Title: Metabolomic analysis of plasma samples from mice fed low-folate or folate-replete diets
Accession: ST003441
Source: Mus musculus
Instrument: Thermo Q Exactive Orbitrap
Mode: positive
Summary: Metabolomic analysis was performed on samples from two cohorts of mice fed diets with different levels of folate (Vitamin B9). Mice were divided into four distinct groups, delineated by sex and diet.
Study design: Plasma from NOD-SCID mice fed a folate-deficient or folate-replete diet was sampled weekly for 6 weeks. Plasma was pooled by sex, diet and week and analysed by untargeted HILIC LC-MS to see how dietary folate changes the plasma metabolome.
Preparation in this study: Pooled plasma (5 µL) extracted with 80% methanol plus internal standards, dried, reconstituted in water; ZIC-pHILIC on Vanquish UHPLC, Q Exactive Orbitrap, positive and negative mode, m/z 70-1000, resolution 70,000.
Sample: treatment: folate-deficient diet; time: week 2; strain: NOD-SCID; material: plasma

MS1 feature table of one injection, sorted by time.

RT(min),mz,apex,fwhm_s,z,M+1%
7.21,928.020,2.0e5,12,-,-
7.21,374.213,1.9e5,13,-,-
7.21,878.773,1.6e5,19,-,-
7.23,927.462,9.4e5,9,-,-
7.23,118.083,8.1e5,9,-,-
7.23,871.133,4.1e5,9,-,-
7.23,927.796,3.0e5,22,-,-
7.23,72.082,2.4e5,15,-,-
7.23,758.740,2.4e5,11,-,-
7.23,879.264,1.3e5,9,-,-
7.23,89.618,8.3e4,18,-,-
7.25,872.992,9.5e5,33,-,-
7.25,835.017,5.1e5,5,-,-
7.25,970.030,2.5e5,7,-,-
7.25,835.117,2.5e5,20,-,-
7.25,986.244,2.4e5,25,-,-
7.25,221.034,2.4e5,14,-,-
7.25,72.097,2.1e5,12,-,-
7.25,119.092,1.9e5,13,-,-
7.25,301.111,1.8e5,13,-,-
7.25,109.076,1.7e5,38,-,-
7.25,251.054,1.6e5,41,-,-
7.25,90.066,1.5e5,24,-,-
7.25,362.138,1.4e5,26,-,-
7.25,189.149,1.3e5,27,-,-
7.25,867.106,1.2e5,9,-,-
7.25,165.088,1.1e5,48,-,-
7.27,227.139,8.5e5,14,-,-
7.27,834.716,7.6e5,15,-,-
7.27,162.050,6.3e5,17,-,-
7.27,927.017,6.1e5,19,-,-
7.27,876.885,5.3e5,12,-,-
7.27,873.706,4.4e5,11,-,-
7.27,72.083,2.5e5,9,-,-
7.27,356.218,2.2e5,17,-,-
7.27,252.048,2.0e5,37,-,-
7.27,314.139,1.6e5,13,-,-
7.27,84.396,1.6e5,7,-,-
7.27,877.439,1.4e5,13,-,-
7.27,501.300,1.4e5,17,-,-
7.27,986.370,1.4e5,13,-,-
7.27,84.620,1.0e5,12,-,-
7.29,187.108,4.8e5,27,-,-
7.29,834.416,4.6e5,13,2,118
7.29,876.995,3.3e5,28,-,-
7.29,911.185,2.7e5,39,-,-
7.29,249.127,2.1e5,7,-,-
7.29,764.494,2.0e5,12,-,-
7.29,781.879,1.8e5,9,-,-
7.29,373.138,1.8e5,18,-,-
7.29,304.175,1.6e5,15,-,-
7.29,196.064,1.3e5,14,-,-
7.29,207.063,1.2e5,9,-,-
7.29,890.858,1.1e5,13,-,-
7.29,228.123,1.1e5,22,-,-
7.31,834.516,9.2e5,14,-,-
7.31,872.849,6.0e5,14,-,-
7.31,873.565,5.9e5,21,-,-
7.31,876.772,3.2e5,32,-,-
7.31,271.092,9.4e4,6,-,-
7.33,306.081,6.3e5,14,-,-
7.33,197.129,3.4e5,52,-,-
7.33,322.054,2.7e5,14,-,-
7.33,175.071,1.8e5,11,-,-
7.33,158.045,1.3e5,8,-,-
7.33,76.076,9.8e4,9,-,-
7.35,284.099,7.6e5,14,-,-
7.35,781.503,2.3e5,26,-,-
7.35,878.887,2.0e5,21,-,-
7.35,878.664,1.8e5,26,-,-
7.37,893.433,9.6e5,25,-,-
7.37,927.908,5.4e5,5,-,-
7.37,127.050,2.2e5,11,-,-
7.37,144.102,2.1e5,44,-,-
7.37,877.219,1.8e5,19,-,-
7.37,81.045,1.3e5,34,-,-
7.37,784.256,1.3e5,11,-,-
7.37,205.086,1.2e5,15,-,-
7.37,156.138,8.9e4,8,-,-
7.39,893.576,6.4e5,32,-,-
7.39,764.118,3.5e5,18,-,-
7.39,872.706,2.8e5,37,-,-
7.39,895.435,2.1e5,8,-,-
7.39,163.133,1.4e5,57,-,-
7.39,963.357,1.3e5,6,-,-
7.39,895.721,1.2e5,9,-,-
7.39,197.053,1.1e5,6,-,-
7.41,447.346,1.0e5,9,-,-
7.41,99.055,1.0e5,7,-,-
7.43,834.816,6.3e5,19,-,-
7.43,876.661,4.8e5,35,-,-
7.43,155.010,3.5e5,14,-,-
7.43,871.275,3.1e5,14,-,-
7.43,879.098,3.1e5,9,-,-
7.43,781.754,2.6e5,7,-,-
7.43,763.868,2.3e5,9,2,94
7.43,966.469,1.2e5,11,-,-
7.45,781.629,4.1e5,12,-,-
7.45,834.315,2.8e5,15,-,-
7.45,986.492,2.6e5,17,-,-
